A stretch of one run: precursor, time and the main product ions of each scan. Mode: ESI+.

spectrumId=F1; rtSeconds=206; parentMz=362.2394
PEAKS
peak_mz=146.118 abundance=11 | peak_mz=362.240 abundance=100
//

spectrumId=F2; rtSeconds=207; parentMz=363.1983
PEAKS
peak_mz=362.241 abundance=22 | peak_mz=363.198 abundance=100
//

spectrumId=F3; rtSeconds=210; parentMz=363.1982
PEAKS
peak_mz=362.241 abundance=10 | peak_mz=363.199 abundance=100
//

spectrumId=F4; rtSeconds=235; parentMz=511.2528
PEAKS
peak_mz=493.245 abundance=5 | peak_mz=509.249 abundance=17 | peak_mz=511.252 abundance=100
//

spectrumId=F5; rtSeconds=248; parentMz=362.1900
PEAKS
peak_mz=227.059 abundance=67 | peak_mz=245.072 abundance=21 | peak_mz=319.101 abundance=39 | peak_mz=362.191 abundance=100
//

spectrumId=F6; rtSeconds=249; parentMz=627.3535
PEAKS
peak_mz=317.059 abundance=3 | peak_mz=627.356 abundance=100
//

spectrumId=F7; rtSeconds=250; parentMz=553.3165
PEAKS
peak_mz=551.306 abundance=3 | peak_mz=553.316 abundance=100
//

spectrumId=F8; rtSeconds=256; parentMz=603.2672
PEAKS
peak_mz=209.046 abundance=5 | peak_mz=227.059 abundance=53 | peak_mz=228.063 abundance=6 | peak_mz=229.063 abundance=4 | peak_mz=245.070 abundance=70 | peak_mz=246.072 abundance=5 | peak_mz=263.080 abundance=30 | peak_mz=264.084 abundance=5 | peak_mz=281.095 abundance=4 | peak_mz=415.163 abundance=100 |
peak_mz=416.167 abundance=29 | peak_mz=417.169 abundance=6
//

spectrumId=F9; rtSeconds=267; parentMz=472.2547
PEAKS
peak_mz=144.076 abundance=5 | peak_mz=177.115 abundance=6 | peak_mz=469.247 abundance=6 | peak_mz=469.748 abundance=11 | peak_mz=470.252 abundance=5 | peak_mz=470.732 abundance=5 | peak_mz=472.253 abundance=100
//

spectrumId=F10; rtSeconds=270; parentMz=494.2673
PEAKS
peak_mz=133.084 abundance=7 | peak_mz=166.091 abundance=5 | peak_mz=491.263 abundance=7 | peak_mz=491.763 abundance=6 | peak_mz=492.255 abundance=10 | peak_mz=494.269 abundance=100
//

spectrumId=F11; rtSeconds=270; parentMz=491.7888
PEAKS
peak_mz=133.086 abundance=100 | peak_mz=144.079 abundance=70 | peak_mz=177.112 abundance=94 | peak_mz=233.066 abundance=78 | peak_mz=277.091 abundance=65
//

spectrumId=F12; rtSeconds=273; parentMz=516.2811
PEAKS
peak_mz=133.088 abundance=5 | peak_mz=144.078 abundance=7 | peak_mz=166.090 abundance=6 | peak_mz=177.114 abundance=8 | peak_mz=221.143 abundance=6 | peak_mz=513.772 abundance=6 | peak_mz=514.271 abundance=4 | peak_mz=516.281 abundance=100
//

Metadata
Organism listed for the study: Homo sapiens
Acquired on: maXis
Preparation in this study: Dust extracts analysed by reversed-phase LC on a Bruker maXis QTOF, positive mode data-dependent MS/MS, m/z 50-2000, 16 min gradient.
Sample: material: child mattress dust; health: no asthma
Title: Mattress Dust
Tags: asthma
